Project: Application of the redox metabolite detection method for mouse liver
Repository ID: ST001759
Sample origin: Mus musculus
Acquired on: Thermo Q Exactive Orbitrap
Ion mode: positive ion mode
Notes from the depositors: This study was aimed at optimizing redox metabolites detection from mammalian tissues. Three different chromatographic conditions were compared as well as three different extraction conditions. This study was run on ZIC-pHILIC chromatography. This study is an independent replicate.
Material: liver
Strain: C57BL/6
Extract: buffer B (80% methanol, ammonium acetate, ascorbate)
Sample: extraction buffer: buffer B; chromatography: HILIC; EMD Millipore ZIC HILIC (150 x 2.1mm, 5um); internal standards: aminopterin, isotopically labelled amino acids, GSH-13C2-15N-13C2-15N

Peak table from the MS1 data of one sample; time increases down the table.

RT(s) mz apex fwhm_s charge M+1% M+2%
496 596.077 2.0e5 14 1 21 -
496 137.046 1.7e5 6 - - -
496 854.158 1.7e5 15 1 28 -
496 203.015 1.2e5 18 - - -
496 183.149 1.1e5 42 - - -
496 232.154 9.5e4 8 - - -
496 618.058 7.9e4 15 - - -
496 248.149 7.6e4 8 - - -
496 226.080 6.5e4 42 - - -
496 184.073 6.5e4 12 - - -
496 239.102 5.9e4 92 - - -
496 154.134 4.7e4 58 - - -
496 159.138 3.8e4 137 - - -
496 168.123 3.7e4 24 - - -
496 126.103 3.7e4 23 - - -
496 154.086 3.7e4 23 - - -
496 298.141 3.3e4 12 - - -
496 169.122 3.2e4 26 - - -
496 364.136 3.1e4 9 - - -
496 74.113 3.0e4 17 - - -
496 252.123 2.6e4 27 - - -
496 131.118 2.6e4 15 - - -
496 88.112 2.5e4 11 - - -
496 277.180 2.4e4 12 - - -
496 159.157 2.3e4 26 - - -
497 87.044 2.5e5 17 - - -
497 272.113 5.4e4 14 - - -
497 141.051 4.7e4 50 - - -
497 143.040 3.3e4 30 - - -
497 397.154 3.2e4 9 - - -
497 220.178 2.6e4 11 - - -
499 291.155 7.1e4 14 - - -
499 118.081 6.8e4 12 - - -
499 118.083 6.7e4 9 - - -
499 118.091 6.1e4 18 - - -
499 201.016 5.1e4 12 - - -
499 190.050 3.9e4 44 - - -
499 179.049 3.3e4 11 - - -
499 198.113 2.3e4 29 - - -
500 416.047 7.9e4 11 - - -
500 423.190 7.6e4 12 - - -
500 120.091 6.0e4 15 - - -
500 202.990 4.5e4 11 - - -
500 151.112 4.4e4 74 - - -
500 103.131 3.4e4 14 - - -
500 244.191 3.2e4 21 - - -
502 344.088 1.8e5 17 - - -
502 275.069 1.5e5 15 - - -
502 178.107 1.3e5 18 - - -
502 394.065 1.2e5 11 - - -
502 139.018 1.2e5 39 - - -
502 144.927 7.5e4 15 - - -
502 388.058 4.8e4 14 3 55 -
502 280.162 3.8e4 27 - - -
502 153.091 3.6e4 20 - - -
502 476.321 3.3e4 24 - - -
502 211.169 3.3e4 26 - - -
502 471.105 3.2e4 12 - - -
502 236.113 3.0e4 30 - - -
502 354.285 2.5e4 15 - - -
502 405.299 2.5e4 18 - - -
502 335.181 2.4e4 6 - - -
503 164.067 7.4e4 32 - - -
503 357.213 7.4e4 32 - - -
503 366.070 4.5e4 12 - - -
503 144.175 2.7e4 14 - - -
503 170.129 2.6e4 12 - - -
503 291.253 2.4e4 8 - - -
505 277.089 7.8e4 24 - - -
505 332.005 2.7e4 27 - - -
506 222.005 3.6e4 9 - - -
506 202.960 2.6e4 6 - - -
508 406.132 2.9e5 18 1 15 -
508 378.150 2.3e5 15 1 15 -
508 180.978 8.6e4 15 - - -
508 316.188 5.6e4 18 - - -
508 545.888 4.8e4 15 - - -
508 249.037 4.8e4 20 - - -
508 165.001 3.7e4 8 - - -
508 218.102 2.4e4 9 - - -
509 202.069 1.4e5 24 - - -
509 193.095 6.4e4 12 - - -
509 549.413 6.0e4 18 - - -
509 263.011 5.8e4 8 - - -
509 186.160 5.4e4 67 - - -
509 163.071 4.4e4 17 - - -
509 413.083 4.2e4 11 - - -
509 155.118 4.1e4 81 - - -
509 185.963 4.0e4 12 - - -
509 403.014 3.2e4 12 - - -
511 339.059 5.1e4 28 - - -
511 417.040 4.5e4 42 - - -
511 200.023 3.9e4 14 - - -
511 477.397 3.0e4 26 - - -
512 280.092 2.0e5 11 - - -
512 400.132 2.0e5 14 - - -
512 126.055 6.6e4 138 - - -
512 232.042 4.5e4 13 - - -
512 150.027 4.2e4 26 - - -
512 385.003 3.9e4 10 - - -
514 221.110 2.7e5 6 - - -
514 521.381 1.7e5 17 1 31 -
514 176.128 1.6e5 15 - - -
514 493.350 1.6e5 24 1 36 -
514 459.069 1.1e5 12 - - -
514 148.097 9.2e4 17 - - -
514 274.092 9.2e4 19 - - -
514 141.999 8.2e4 21 - - -
514 216.066 8.1e4 15 - - -
514 275.135 7.8e4 12 - - -
514 248.149 6.8e4 12 - - -
514 256.090 6.2e4 8 - - -
514 303.068 5.9e4 9 - - -
514 557.246 5.7e4 25 - - -
514 499.205 4.3e4 18 - - -
514 413.265 4.1e4 11 - - -
514 213.084 4.1e4 6 - - -
514 114.055 4.0e4 27 - - -
514 120.081 4.0e4 16 - - -
514 139.112 3.8e4 150 - - -
514 345.003 3.6e4 8 - - -
514 252.108 3.5e4 14 - - -
514 509.323 3.5e4 20 - - -
514 123.989 3.3e4 9 - - -
514 177.055 3.1e4 33 - - -
514 230.113 3.0e4 11 - - -
515 332.095 2.9e5 13 1 24 -
515 174.087 2.6e5 15 - - -
515 129.066 2.5e5 13 - - -
515 221.063 2.3e5 21 - - -
515 281.029 2.1e5 22 - - -
515 286.139 1.9e5 10 - - -
515 306.029 1.7e5 27 - - -
515 116.071 1.6e5 15 - - -
515 758.568 1.4e5 27 - - -
515 269.116 1.3e5 15 1 27 -
515 146.980 1.2e5 48 - - -
515 137.046 9.0e4 16 - - -
515 292.102 8.6e4 15 - - -
515 181.028 8.6e4 18 - - -
515 320.170 8.2e4 13 - - -
515 297.003 7.8e4 16 - - -
515 291.069 7.8e4 19 - - -
515 415.042 7.4e4 30 - - -
515 257.003 7.3e4 12 - - -
515 260.160 7.2e4 12 - - -
515 188.176 6.4e4 45 - - -
515 352.117 6.4e4 9 - - -
515 429.078 5.9e4 16 - - -
515 219.097 5.3e4 16 - - -
515 212.064 5.3e4 13 - - -
515 457.158 4.7e4 25 - - -
515 761.586 4.2e4 22 - - -
515 380.155 3.8e4 23 - - -
515 166.107 3.8e4 145 - - -
515 86.096 3.5e4 6 - - -
515 328.151 3.2e4 10 - - -
517 310.113 2.3e5 13 - - -
517 233.149 2.2e5 15 - - -
517 298.096 1.9e5 13 - - -
517 235.021 1.2e5 10 - - -
517 453.052 9.5e4 18 - - -
517 408.078 6.4e4 22 - - -
517 117.139 6.3e4 30 - - -
517 301.074 5.9e4 24 - - -
517 211.058 5.6e4 10 - - -
517 215.064 5.2e4 10 - - -
517 786.598 4.6e4 18 - - -
517 227.102 4.1e4 16 - - -
517 130.123 3.0e4 15 - - -
518 323.021 7.6e4 16 - - -
520 415.092 1.3e5 13 1 29 -
520 193.082 1.1e5 18 - - -
520 342.130 9.0e4 12 - - -
520 437.074 8.4e4 13 - - -
520 402.140 7.6e4 15 - - -
520 397.065 6.2e4 18 - - -
520 208.191 4.4e4 12 - - -
520 159.076 4.3e4 10 - - -
520 115.112 3.8e4 153 - - -
520 142.035 3.6e4 12 - - -
520 191.111 3.4e4 12 - - -
521 125.076 2.0e5 13 - - -
521 710.094 1.2e5 13 - - -
521 406.100 1.0e5 10 - - -
521 423.070 6.8e4 10 - - -
521 389.104 6.2e4 10 - - -
521 210.196 5.2e4 60 - - -
521 75.093 5.1e4 42 - - -
521 208.073 4.3e4 10 - - -
523 338.182 2.4e5 21 1 19 -
523 399.098 2.0e5 19 1 32 -
523 328.090 1.9e5 13 - - -
523 156.065 1.8e5 13 - - -
523 156.067 1.7e5 19 - - -
523 442.574 8.9e4 9 - - -
523 292.121 7.9e4 16 - - -
523 74.099 7.2e4 16 - - -
523 370.121 6.2e4 13 - - -
523 649.102 5.7e4 13 - - -
523 334.098 5.4e4 12 - - -
523 252.144 4.9e4 13 - - -
523 176.092 4.7e4 16 - - -
523 194.175 3.6e4 42 - - -
523 167.154 3.4e4 22 - - -
524 302.070 2.2e5 31 - - -
524 385.149 2.1e5 24 - - -
524 161.092 1.4e5 15 - - -
524 214.091 1.3e5 53 - - -
524 406.079 1.2e5 22 - - -
524 333.569 1.1e5 13 - - -
524 414.177 1.0e5 33 - - -
524 215.102 9.7e4 18 - - -
524 408.054 9.2e4 10 - - -
524 488.178 7.0e4 10 - - -
524 758.218 6.5e4 21 - - -
524 184.045 5.9e4 25 - - -
524 84.044 5.8e4 13 - - -
524 198.124 5.7e4 13 - - -
524 367.164 5.4e4 10 - - -
526 200.044 1.5e5 13 - - -
526 251.123 1.3e5 15 - - -
526 369.061 1.2e5 10 - - -
526 164.084 1.1e5 19 - - -
526 74.014 9.5e4 12 - - -
526 388.173 7.0e4 10 - - -
526 323.000 6.8e4 24 - - -
526 74.013 6.1e4 13 - - -
526 399.080 6.1e4 28 - - -
526 98.975 5.2e4 28 - - -
526 107.070 3.3e4 50 - - -
527 335.094 1.6e5 16 - - -
527 253.023 1.4e5 16 - - -
527 140.002 1.3e5 42 - - -
527 95.060 1.0e5 16 - - -
527 93.045 1.0e5 15 - - -
527 209.033 9.1e4 16 - - -
527 759.215 8.4e4 21 - - -
527 138.066 8.4e4 19 - - -
527 389.047 7.8e4 9 - - -
527 463.147 5.5e4 95 - - -
527 211.028 5.5e4 13 - - -
527 143.019 5.1e4 16 - - -
527 195.088 3.6e4 39 - - -
529 401.214 2.6e5 24 - - -
529 210.089 2.3e5 16 - - -
529 82.052 1.9e5 19 - - -
529 366.128 1.7e5 9 - - -
529 83.060 1.6e5 25 - - -
529 112.087 1.3e5 19 - - -
529 495.075 9.8e4 19 - - -
529 81.045 9.2e4 16 - - -
529 124.024 7.5e4 25 - - -
529 294.227 6.1e4 10 - - -
529 155.107 5.6e4 165 - - -
529 277.139 5.4e4 10 - - -
529 373.067 5.2e4 7 - - -
529 409.112 4.6e4 13 - - -
529 305.268 4.4e4 15 - - -
530 156.025 2.0e5 18 - - -
530 154.059 1.6e5 7 - - -
530 111.068 1.1e5 16 - - -
530 169.986 1.1e5 15 - - -
530 220.557 7.9e4 10 - - -
530 425.287 5.7e4 21 - - -
530 348.140 5.3e4 13 - - -
530 166.098 4.4e4 10 - - -
532 296.065 2.5e5 9 - - -
532 156.089 1.2e5 18 - - -
532 136.048 1.1e5 7 - - -
532 468.141 9.4e4 6 - - -
532 469.078 9.0e4 21 - - -
532 255.018 8.3e4 10 - - -
532 579.150 8.0e4 18 - - -
532 339.006 6.2e4 6 - - -
532 684.201 5.5e4 48 - - -
533 344.032 2.3e5 10 - - -
533 98.984 1.4e5 9 - - -
533 328.054 1.2e5 24 - - -
533 337.011 1.2e5 9 - - -
533 790.101 1.1e5 10 - - -
533 127.039 6.9e4 21 - - -
533 156.054 6.6e4 18 - - -
534 125.000 2.9e5 6 - - -
534 413.997 1.9e5 9 - - -
534 395.024 1.8e5 16 - - -
534 469.046 1.5e5 12 - - -
534 524.094 1.1e5 13 - - -
534 86.096 9.1e4 19 - - -
534 213.160 8.6e4 61 - - -
534 186.076 6.5e4 22 - - -
534 101.107 5.5e4 45 - - -
536 361.165 2.7e5 12 - - -
536 389.179 2.1e5 13 - - -
536 232.101 1.6e5 13 - - -
536 459.184 1.4e5 12 - - -
536 458.167 1.4e5 12 - - -
536 273.018 1.3e5 27 - - -
536 250.111 1.3e5 10 - - -
536 387.035 1.2e5 16 - - -
536 246.091 1.1e5 21 - - -
536 203.102 1.1e5 12 - - -
536 320.090 1.1e5 13 - - -
536 284.079 9.6e4 18 - - -
536 524.050 8.1e4 6 - - -
536 164.091 6.0e4 16 - - -
537 258.000 2.3e5 18 - - -
537 525.043 1.5e5 19 - - -
537 620.080 1.1e5 22 - - -
537 258.157 9.9e4 12 - - -
537 71.073 9.3e4 15 - - -
539 126.016 2.4e5 15 - - -
539 114.055 5.8e4 15 - - -
540 231.093 2.7e5 15 - - -
540 445.162 2.7e5 15 - - -
540 144.065 2.0e5 46 - - -
540 849.128 1.2e5 13 - - -
540 283.109 9.1e4 10 - - -
540 282.221 7.9e4 31 - - -
542 162.112 2.6e5 10 - - -
542 336.087 2.2e5 16 - - -
542 473.084 2.2e5 15 - - -
542 284.106 2.0e5 21 - - -
542 465.098 1.7e5 13 - - -
542 87.017 1.4e5 16 - - -
542 479.139 1.3e5 7 - - -
542 85.028 1.3e5 31 - - -
542 97.027 1.1e5 21 - - -
542 590.112 9.7e4 6 - - -
542 535.122 8.7e4 7 - - -
542 113.060 8.2e4 40 - - -
542 163.060 7.5e4 24 - - -
543 230.083 1.6e5 9 - - -
543 495.066 1.5e5 16 - - -
543 145.050 1.3e5 15 - - -
543 86.096 1.3e5 13 - - -
543 119.035 7.2e4 21 - - -
543 253.040 6.1e4 10 - - -
545 362.083 2.5e5 16 - - -
545 126.028 2.5e5 12 - - -
545 348.098 2.4e5 15 - - -
545 517.120 2.4e5 9 - - -
545 314.136 1.3e5 18 - - -
545 347.895 1.2e5 6 - - -
545 72.081 9.8e4 40 - - -
545 171.080 9.2e4 15 - - -
545 115.112 5.3e4 9 - - -
545 91.769 5.3e4 22 - - -
545 265.179 5.2e4 16 - - -
546 130.054 2.9e5 12 - - -
546 147.085 2.3e5 9 - - -
546 130.069 9.2e4 19 - - -
546 159.117 8.8e4 76 - - -
546 115.095 7.5e4 88 - - -
548 378.047 1.1e5 16 - - -
548 80.964 8.3e4 18 - - -
548 130.037 7.6e4 15 - - -
548 421.321 5.9e4 33 - - -
549 147.069 2.5e5 12 - - -
549 147.028 2.0e5 18 - - -
549 229.118 1.7e5 21 - - -
549 130.010 1.7e5 15 - - -
549 147.066 1.4e5 13 - - -
549 330.009 1.3e5 37 - - -
549 434.334 1.2e5 27 - - -
549 73.065 9.6e4 34 - - -
549 518.092 9.0e4 9 - - -
549 112.039 7.9e4 21 - - -
549 400.028 7.0e4 13 - - -
551 110.027 2.3e5 16 - - -
551 130.088 1.7e5 15 - - -
551 126.059 1.5e5 21 - - -
551 247.092 1.4e5 12 - - -
551 367.149 1.3e5 22 - - -
551 204.995 1.2e5 12 - - -
551 246.022 9.0e4 27 - - -
551 403.305 8.8e4 52 - - -
551 159.076 6.9e4 6 - - -
552 217.129 1.9e5 13 - - -
552 221.111 1.2e5 27 - - -
552 128.107 8.2e4 16 - - -
552 520.084 7.2e4 10 - - -
552 261.242 6.9e4 16 - - -
552 371.315 6.7e4 121 - - -
554 522.120 2.8e5 10 1 22 -
554 102.055 2.5e5 12 - - -
554 582.590 1.6e5 7 - - -
554 647.134 1.2e5 12 - - -
554 772.147 9.8e4 9 - - -
554 240.096 8.1e4 18 - - -
554 87.055 7.3e4 16 - - -
554 448.290 6.9e4 98 - - -
554 85.052 6.9e4 9 - - -
554 102.091 5.5e4 68 - - -
554 250.188 5.4e4 21 - - -
554 167.154 4.9e4 10 - - -
554 116.034 4.4e4 16 - - -
555 428.036 2.2e5 13 - - -
555 489.397 1.1e5 21 - - -
555 252.997 1.0e5 79 - - -
